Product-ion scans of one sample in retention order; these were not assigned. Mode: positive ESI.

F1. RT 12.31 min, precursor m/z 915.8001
# Mass,Relative
59.063,55
195.033,6
721.482,135
721.558,6
721.600,8
830.568,12
833.599,5
915.810,999

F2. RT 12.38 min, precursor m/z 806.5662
# Mass,Relative
146.979,5
184.073,91
451.227,7
521.454,9
533.453,11
535.467,35
547.466,10
549.491,11
563.501,6
601.508,8
623.499,34
695.312,5
721.475,107
743.456,115
746.498,11
747.489,55
771.645,12
806.564,999

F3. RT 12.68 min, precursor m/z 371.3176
# Mass,Relative
59.063,152
88.938,13
114.952,13
116.968,470
118.985,22
129.054,22
134.979,46
152.989,20
159.014,23
161.030,16
184.857,44
192.897,15
195.036,999
210.909,13
232.985,32
252.954,21
268.265,45
268.949,104
293.005,26
295.003,31
310.997,156
329.007,258
353.043,73
354.268,13
354.340,15
354.372,36

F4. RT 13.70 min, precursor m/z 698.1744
# Mass,Relative
498.150,31
521.139,155
579.162,23
594.168,214
638.011,16
638.157,999
656.172,230
698.179,519

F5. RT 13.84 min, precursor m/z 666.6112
# Mass,Relative
135.118,12
147.118,21
161.133,25
175.146,11
189.164,13
203.179,15
243.210,15
247.248,11
257.232,16
273.257,12
311.295,15
369.352,999
606.989,11
631.549,16
649.426,11
666.618,387

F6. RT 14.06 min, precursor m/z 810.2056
# Mass,Relative
184.072,26
557.160,31
616.175,999
810.204,850

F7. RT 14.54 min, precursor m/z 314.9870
# Mass,Relative
58.067,83
59.062,78
86.098,206
98.978,124
128.952,47
149.060,68
150.969,48
159.035,55
194.959,74
195.012,52
210.994,40
219.087,55
227.025,42
227.045,56
232.936,71
232.993,304
242.075,83
254.974,244
255.002,144
255.039,44
255.057,41
256.273,56
256.967,401
280.238,136
297.235,64
298.260,48
298.276,192
314.987,999

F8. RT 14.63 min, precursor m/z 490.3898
# Mass,Relative
59.063,22
83.084,37
100.113,546
116.968,73
134.977,24
149.023,21
195.036,389
196.040,176
232.983,10
237.083,465
238.088,505
253.096,22
254.091,27
256.962,16
295.128,9
295.144,32
296.142,155
342.018,78
391.283,40
427.007,28
432.107,35
432.123,11
455.336,58
455.359,58
455.393,14
473.252,63
473.287,59
490.386,999

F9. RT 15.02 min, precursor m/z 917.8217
# Mass,Relative
59.063,56
723.608,5
723.639,7
813.816,7
822.478,16
832.589,22
834.489,5
840.485,5
882.553,6
917.825,999

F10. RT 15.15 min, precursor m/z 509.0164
# Mass,Relative
128.954,14
195.035,68
217.020,25
239.000,33
262.984,82
272.978,97
315.155,52
315.173,75
344.914,31
344.981,231
344.995,51
362.895,32
362.962,16
390.966,108
406.953,34
421.041,78
448.871,27
448.943,107
448.994,999
449.041,18
449.103,18
450.982,54
467.014,68

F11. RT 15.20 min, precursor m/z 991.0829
# Mass,Relative
427.009,37
603.029,999
621.033,14
797.055,858
973.078,300
991.070,84

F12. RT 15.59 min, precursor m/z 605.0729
# Mass,Relative
217.018,999
411.046,796
605.076,111

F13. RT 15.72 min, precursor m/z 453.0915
# Mass,Relative
217.018,305
259.064,999
333.146,11
392.978,12
453.095,271

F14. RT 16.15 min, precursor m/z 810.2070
# Mass,Relative
184.073,27
537.479,11
551.505,10
557.164,36
614.202,13
616.175,999
810.204,861

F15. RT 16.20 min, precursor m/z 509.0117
# Mass,Relative
177.111,25
195.035,124
238.999,29
254.976,37
262.980,106
272.976,69
315.021,58
315.170,37
315.180,41
344.986,204
362.986,36
364.908,36
388.975,18
390.960,28
390.977,83
421.049,19
448.894,40
448.934,148
448.991,999
509.009,174

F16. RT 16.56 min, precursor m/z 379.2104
# Mass,Relative
149.025,95
154.933,70
156.891,98
172.944,53
184.986,96
185.114,85
195.035,56
196.944,58
198.901,147
214.954,662
216.913,58
217.018,999
232.965,51
256.964,219
256.999,99
257.968,127
258.964,671
259.941,139
260.958,90
274.979,76
275.012,61
275.072,85
279.094,88
280.095,252
300.888,72
318.911,48
318.983,433
319.055,50

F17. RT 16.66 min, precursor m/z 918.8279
# Mass,Relative
59.062,41
195.028,10
603.041,6
621.018,6
621.057,6
665.030,9
796.864,22
798.813,10
815.059,7
823.468,12
858.863,11
858.898,5
858.989,5
859.030,25
859.587,15
918.833,999

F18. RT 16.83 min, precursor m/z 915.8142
# Mass,Relative
59.062,56
195.031,6
253.085,9
721.483,112
721.541,26
855.868,37
915.809,999

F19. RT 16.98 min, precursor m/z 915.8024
# Mass,Relative
59.063,60
195.039,7
253.090,20
721.489,149
721.551,8
721.580,7
811.846,10
915.808,999

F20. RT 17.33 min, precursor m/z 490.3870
# Mass,Relative
100.113,541
116.967,76
134.978,21
195.036,472
196.040,152
237.082,639
238.086,706
254.091,75
257.038,36
295.143,89
296.137,171
325.993,49
326.016,33
342.012,146
361.187,34
369.979,35
370.008,35
385.976,27
427.007,37
429.962,28
429.999,70
432.108,145
455.329,67
455.349,87
455.382,19
473.282,64
473.350,98
490.389,999

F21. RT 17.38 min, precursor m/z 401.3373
# Mass,Relative
59.063,66
136.930,27
195.036,19
196.954,23
214.953,42
217.020,24
222.895,18
237.972,17
238.997,77
240.231,17
256.962,35
258.958,27
259.066,131
280.939,98
280.969,17
281.043,51
289.071,27
296.958,185
298.942,17
338.977,24
340.966,165
341.051,21
341.090,117
343.077,39
343.297,21
365.321,40
383.330,73
401.341,999

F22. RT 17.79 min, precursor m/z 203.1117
# Mass,Relative
59.063,31
71.953,23
82.999,999
84.001,25
101.009,989
101.950,119
101.969,20
102.969,21
111.005,117
119.021,88
120.972,23
125.026,32
125.072,56
142.972,40
143.018,245
143.037,104
143.055,771
155.083,33
161.032,34
161.067,172
161.091,28
161.970,27
162.009,25
167.082,57
173.106,45
185.081,25
185.096,23
203.111,210

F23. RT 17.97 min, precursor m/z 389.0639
# Mass,Relative
116.968,292
134.978,42
152.989,19
195.036,999
329.007,13
371.054,211
389.066,69

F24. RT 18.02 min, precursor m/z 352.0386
# Mass,Relative
59.062,20
116.970,36
141.981,12
146.874,158
146.892,43
148.889,243
171.991,12
190.889,12
190.945,18
195.042,22
232.949,13
232.983,999
250.995,163
272.913,15
274.933,27
291.889,15
292.022,93
293.003,660
294.233,11
310.036,39
310.991,16
311.018,115
311.145,23
322.258,12
335.176,16
335.217,16
335.248,16
352.044,212

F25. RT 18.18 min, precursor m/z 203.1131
# Mass,Relative
59.064,39
82.998,896
83.996,45
98.975,20
101.009,999
101.949,18
101.974,38
102.009,17
102.970,149
111.004,126
119.019,97
125.027,48
125.044,19
125.070,52
139.090,30
143.019,356
143.056,741
143.080,14
155.077,60
158.095,21
161.031,37
161.045,69
161.064,153
162.039,16
167.079,99
173.115,44
185.097,58
203.113,241

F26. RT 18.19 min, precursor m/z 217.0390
# Mass,Relative
54.989,60
56.968,22
59.060,14
71.954,54
97.990,29
98.976,999
114.918,83
116.986,24
118.084,22
157.018,248
158.012,338
158.999,59
172.956,37
174.937,32
176.023,48
199.099,13
200.090,13

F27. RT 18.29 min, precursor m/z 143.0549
# Mass,Relative
54.939,93
55.056,23
67.056,77
71.051,80
82.999,999
84.083,48
96.077,257
97.099,31
101.010,406
109.073,99
126.086,283
143.051,251

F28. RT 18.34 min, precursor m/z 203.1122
# Mass,Relative
59.070,25
82.999,999
83.999,46
95.061,43
96.071,21
100.981,29
101.008,923
101.948,19
101.972,31
111.003,90
111.020,39
119.019,36
119.029,20
125.072,35
142.036,61
143.020,267
143.053,685
144.032,60
155.079,35
161.028,37
161.064,163
161.968,32
162.004,45
167.083,90
185.041,19
185.096,74
186.112,19
203.109,292

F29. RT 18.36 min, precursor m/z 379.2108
# Mass,Relative
98.976,32
112.924,11
149.024,27
154.933,91
172.945,50
190.950,15
196.943,109
198.955,25
214.954,999
216.946,26
232.965,76
240.989,12
256.965,253
256.999,141
257.968,51
258.963,403
260.954,29
274.975,22
275.010,56
276.963,28
276.978,17
279.096,11
319.004,130
336.973,10
337.013,16

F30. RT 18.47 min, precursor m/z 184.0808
# Mass,Relative
59.063,23
69.045,20
80.036,21
82.999,999
84.079,38
96.069,12
96.085,12
98.977,18
98.988,18
100.113,18
101.009,608
101.946,36
111.005,105
119.018,20
124.025,662
125.022,42
125.110,65
126.094,22
127.002,20
128.059,20
142.034,36
143.018,123
143.031,55
143.057,427
161.025,45
161.067,102
166.135,23
184.082,178

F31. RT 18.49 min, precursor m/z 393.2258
# Mass,Relative
71.088,126
98.979,148
149.024,999
150.030,146
194.909,262
195.032,119
195.056,149
214.958,175
216.952,665
230.895,130
232.982,286
234.893,379
256.970,478
271.948,148
272.917,387
272.933,296
272.967,169
290.855,145
290.913,116
332.013,124
332.873,155
332.919,155
332.973,677
335.052,125
350.874,351
374.936,627
374.952,322
376.260,256

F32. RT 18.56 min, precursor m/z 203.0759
# Mass,Relative
59.061,23
82.998,903
84.001,41
95.060,22
96.068,23
98.976,41
101.009,999
101.972,25
102.968,56
111.003,121
119.018,92
125.023,25
125.071,80
137.069,35
143.018,364
143.055,780
144.059,30
155.081,80
161.027,60
161.064,127
161.108,29
162.004,69
167.078,100
173.108,26
185.090,80
185.129,27
186.122,38
203.075,78

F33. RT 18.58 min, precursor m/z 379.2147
# Mass,Relative
98.977,32
112.923,14
149.023,29
154.932,94
172.942,67
196.944,117
198.957,28
214.953,999
216.951,26
232.965,66
256.965,241
256.999,138
257.967,47
258.960,367
259.965,10
260.956,26
274.973,30
275.011,67
276.967,57
280.096,18
296.956,22
318.963,28
319.000,74
337.012,14
379.220,14

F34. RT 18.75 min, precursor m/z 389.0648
# Mass,Relative
116.968,326
134.978,41
152.990,20
195.036,999
329.007,16
371.054,212
389.068,76

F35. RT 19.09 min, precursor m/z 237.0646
# Mass,Relative
88.938,62
92.932,12
98.976,139
114.952,46
116.968,999
134.978,89
152.989,31
158.996,77
159.033,46
177.027,12
195.035,946
219.055,14

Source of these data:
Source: Homo sapiens
Sample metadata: material: blood plasma; method: QTOF positive mode; time: baseline before first ECT; clinical group: treatment-resistant depression; treatment: electroconvulsive therapy
Title: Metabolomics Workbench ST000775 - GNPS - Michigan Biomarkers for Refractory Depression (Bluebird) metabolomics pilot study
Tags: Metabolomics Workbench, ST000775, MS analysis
